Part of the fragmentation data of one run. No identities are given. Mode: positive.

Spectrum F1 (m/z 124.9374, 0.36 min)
strong (>30%): 55.9349 83.0606 89.8804 97.0285 97.0761 97.0835 124.9375
medium (5-30%): 69.0219 112.9384

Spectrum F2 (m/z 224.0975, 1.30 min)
strong (>30%): 224.0975
medium (5-30%): 60.0561 93.0697
weak (<5%): 121.0649 165.0540

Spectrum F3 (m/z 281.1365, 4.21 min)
strong (>30%): 281.1358
medium (5-30%): 71.0494 81.0699 93.0699 95.0489 95.0855 99.0803 107.0855 109.0649 109.1011 111.0801 121.1010 123.0803 125.0961 127.1116 133.1009 135.0802 137.0960 139.0750 149.0960 151.1117 155.1063 165.0908 183.1015 195.1015 221.1529 245.1537 263.1632

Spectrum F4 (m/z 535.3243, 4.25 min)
strong (>30%): 535.3306
medium (5-30%): 81.0703 85.0648 107.0858 109.0648 125.0958 137.0596 156.8565 157.1005 158.9398 167.0697 189.0909 251.1255 364.1197 379.2061 419.2424 477.2938
weak (<5%): 75.0826

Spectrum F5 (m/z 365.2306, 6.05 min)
strong (>30%): 365.2293
medium (5-30%): 165.0910
weak (<5%): 57.0703 71.0857 81.0698 93.0697 95.0491 95.0857 99.0805 104.8751 105.0700 107.0487 109.0650 109.1009 111.0804 119.0855 127.1116 131.0853 133.1013 135.0802 137.0961 153.0897 179.0106 193.1225 207.1401 268.1890 347.2213

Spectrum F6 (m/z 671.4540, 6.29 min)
strong (>30%): 671.4487
medium (5-30%): 67.0545 95.0853 97.1012 107.0852 109.1011 121.1014 125.0967 145.1003 178.1058 189.1113 465.2959 637.8307 647.6478 657.6506
weak (<5%): 55.0549 88.0554 119.0860 601.9412

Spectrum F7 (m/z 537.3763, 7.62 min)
strong (>30%): 537.3780
medium (5-30%): 55.0548 57.0282 57.0704 60.0339 67.0546 71.0857 81.0700 83.0856 85.8983 89.0596 95.0853 95.1062 97.1010 107.0854 109.1015 121.1010 125.0961 133.0860 172.1318 173.8607 189.1120 227.1279 321.2374 391.1371 393.7797 415.7102

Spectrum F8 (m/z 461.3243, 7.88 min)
strong (>30%): 461.3239
medium (5-30%): 57.0703 69.0700 71.0496 71.0859 75.9919 81.0702 95.0854 121.1010 153.0913 229.8449 369.3125 387.3240 400.4270 418.9354 425.3349

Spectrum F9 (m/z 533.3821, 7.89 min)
strong (>30%): 233.1149 323.2561 533.3870
medium (5-30%): 119.0858 321.2399

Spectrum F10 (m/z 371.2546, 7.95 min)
strong (>30%): 371.2530
medium (5-30%): 57.0703 66.9667 69.0704 81.0702 83.0857 95.0854 97.1012 107.0859 109.1011 121.1013 125.0958 127.1125 141.1798 142.0329 189.1122 199.1717
weak (<5%): 75.0561

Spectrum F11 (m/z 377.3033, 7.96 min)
strong (>30%): 377.3021
medium (5-30%): 57.0703 71.0858 89.0598 95.0854 195.1228
weak (<5%): 145.1032 151.1548 167.9981 292.1031

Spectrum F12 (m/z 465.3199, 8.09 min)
strong (>30%): 465.3157
medium (5-30%): 57.0704 71.0857 81.0699 85.0383 89.0598 95.0850 133.0526 133.0863 205.1379 224.1256 377.3720 385.1998 427.0298 452.4765

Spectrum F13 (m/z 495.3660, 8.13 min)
strong (>30%): 495.3647
medium (5-30%): 57.0703 74.9082 81.0700 95.0856 95.0919 109.1015 183.0631 313.2740 346.8150 405.3917 493.3234

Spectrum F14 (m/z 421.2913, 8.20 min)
strong (>30%): 421.2889
medium (5-30%): 57.0704 69.0701 71.0858 81.0702 89.0597 95.0858 107.0859 109.1010 121.1008 133.1015 144.9964 147.9253 171.1169 187.1459 339.2655 339.3094 388.1920
weak (<5%): 54.0649 70.9103 392.2339

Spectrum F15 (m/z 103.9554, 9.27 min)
strong (>30%): 62.9294
medium (5-30%): 58.0655 60.0812

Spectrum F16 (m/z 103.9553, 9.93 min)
strong (>30%): 62.9294
medium (5-30%): 68.1393 69.6829 84.6827 89.6400
weak (<5%): 59.4029 63.0865 83.2837 85.4784

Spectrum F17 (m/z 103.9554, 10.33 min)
strong (>30%): 62.9294
medium (5-30%): 58.4198 68.3366 77.1875 85.3903
weak (<5%): 73.9158

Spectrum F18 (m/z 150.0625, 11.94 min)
strong (>30%): 67.9352 106.0367 126.9718 140.9510 144.9825 150.0632
medium (5-30%): 51.9405 68.9430 85.9454 103.9558 105.0335 118.9429 119.9509 128.9512 128.9633 146.9742
weak (<5%): 68.9351 122.0189 122.9641 131.9509

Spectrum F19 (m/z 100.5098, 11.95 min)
strong (>30%): 57.9352 59.9307 89.0020
medium (5-30%): 58.9431 59.0608 72.9373 75.9455 90.9477 93.9559 98.0072

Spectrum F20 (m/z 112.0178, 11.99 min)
strong (>30%): 70.9420 88.9524 89.0019
medium (5-30%): 98.0072 106.9628
weak (<5%): 71.9404 88.0042

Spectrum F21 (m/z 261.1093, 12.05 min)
strong (>30%): 261.1092
medium (5-30%): 228.8888 238.8735 256.8844
weak (<5%): 182.8842

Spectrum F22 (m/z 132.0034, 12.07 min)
strong (>30%): 62.9294 72.9373 88.0042 90.9476 99.0032 113.9636 121.9660 122.0191
medium (5-30%): 89.0019 90.9031 97.0093 98.0071 108.9582 115.9640
weak (<5%): 73.0285 103.9555

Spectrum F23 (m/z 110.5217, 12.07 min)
strong (>30%): 87.0040
medium (5-30%): 77.9988 88.0041 96.0092 97.0094
weak (<5%): 72.9373 90.9475

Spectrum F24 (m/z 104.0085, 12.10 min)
strong (>30%): 62.9294 97.0076
medium (5-30%): 60.9869 78.9972 99.0032

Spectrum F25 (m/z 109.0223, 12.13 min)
strong (>30%): 67.9352
medium (5-30%): 86.0064 87.0040
weak (<5%): 68.9429 85.9454

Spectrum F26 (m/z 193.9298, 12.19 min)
strong (>30%): 135.0440
medium (5-30%): 58.0656 188.9243 193.9300
weak (<5%): 107.0492

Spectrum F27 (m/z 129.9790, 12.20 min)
strong (>30%): 87.0040
medium (5-30%): 70.9420 71.9295 77.9989 86.0066 88.9525 96.0092 97.0075 106.9631 107.9502 111.9682 113.9636 120.0234 125.9608
weak (<5%): 89.9397

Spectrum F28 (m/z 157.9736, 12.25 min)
strong (>30%): 97.0075 106.9918 125.0024
medium (5-30%): 78.9971 111.9682 129.9788

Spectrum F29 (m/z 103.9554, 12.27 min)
strong (>30%): 97.0075
medium (5-30%): 58.0655 62.9294 78.9971 99.0031
weak (<5%): 60.9868

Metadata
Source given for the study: environmental samples
Mass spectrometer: Q Exactive
Sample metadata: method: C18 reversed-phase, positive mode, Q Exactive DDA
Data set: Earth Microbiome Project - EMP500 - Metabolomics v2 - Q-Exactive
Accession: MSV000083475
